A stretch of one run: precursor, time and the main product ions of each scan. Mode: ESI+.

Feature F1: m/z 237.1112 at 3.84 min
147.0242 33
149.1336 31
153.1512 35
163.0779 31
165.9626 37
173.0675 58
177.0913 31
187.0674 40
194.1425 32
198.0275 45
198.9584 34
218.9446 32
220.2098 32
237.1106 100

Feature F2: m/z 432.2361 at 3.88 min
109.1162 32
139.1127 65
150.1002 31
155.1042 100
185.0720 42
312.1625 41
359.2437 35
381.2489 38
385.4272 35
394.1464 33
395.1783 34
409.2435 42
429.1606 47
430.3242 35

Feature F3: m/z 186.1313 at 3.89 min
107.0842 71
115.0620 62
125.9863 47
127.0946 100
127.8811 39
133.0940 45
145.1216 55
153.1316 48
163.1172 65

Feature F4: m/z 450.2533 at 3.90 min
102.9643 57
146.0196 46
171.1042 50
173.1142 100
211.1307 57
246.1388 41
303.1942 50
311.2313 44
341.2032 58
355.1174 45
360.1722 40
428.2046 50
431.2122 45
447.2833 45

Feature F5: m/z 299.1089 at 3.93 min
118.0897 27
127.0227 26
167.1055 26
179.0513 26
211.0596 28
211.7513 29
245.0377 31
257.2456 29
258.1183 21
262.1372 21
271.2603 32
297.1723 45
297.2386 23
299.1121 100

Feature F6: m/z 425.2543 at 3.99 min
135.0390 59
172.0793 59
183.0658 68
195.1367 76
225.0922 89
228.1422 70
333.1088 65
373.2406 87
384.0727 65
388.2732 89
405.2396 67
408.3828 63
423.2066 85
423.2769 100

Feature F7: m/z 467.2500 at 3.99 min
188.9696 60
224.0840 48
251.1255 44
252.8632 72
274.2220 63
311.2209 49
351.2127 44
395.8434 48
409.2278 64
422.2170 60
449.2049 40
465.2426 100
465.2870 43
465.3214 33

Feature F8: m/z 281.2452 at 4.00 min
107.0801 80
119.0868 51
121.0452 60
125.0588 60
149.0220 85
155.1058 73
201.1317 80
235.0965 100
239.1265 87
246.1920 45
247.1391 60
265.2562 76
277.1830 93
278.1149 56

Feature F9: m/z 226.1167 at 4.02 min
145.9355 92
159.9741 90
177.9878 69
181.0839 82
184.9685 100
185.0477 51
186.9913 98
189.0736 69
206.1273 22
209.1932 92
224.1077 59

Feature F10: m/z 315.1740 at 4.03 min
159.9844 93
181.0570 68
189.9448 75
190.9473 79
200.9356 79
203.0300 100
206.9410 74
209.1240 86
247.9845 65
249.1863 67
297.1324 65
305.1727 77
313.1372 68
313.1971 65

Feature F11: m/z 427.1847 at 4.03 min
135.0296 48
151.0355 37
201.1203 35
213.8388 38
283.1592 34
315.1762 40
351.2126 59
361.2381 40
363.8643 35
377.0761 41
412.2084 36
424.1903 41
425.2055 100
425.2822 77

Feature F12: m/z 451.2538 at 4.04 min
197.0485 61
223.7801 100
264.1648 59
275.1323 65
292.1990 61
293.2083 59
301.9962 66
319.6795 61
322.0074 59
333.1413 62
339.9303 63
413.2232 69
449.1976 66
451.2590 92

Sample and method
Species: Homo sapiens
Mass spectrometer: maXis
Preparation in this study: Skin swabs extracted in 50% ethanol, analysed by LC-MS/MS on a Bruker maXis qTOF.
Sample: material: facial skin swab; time: day 1
Title: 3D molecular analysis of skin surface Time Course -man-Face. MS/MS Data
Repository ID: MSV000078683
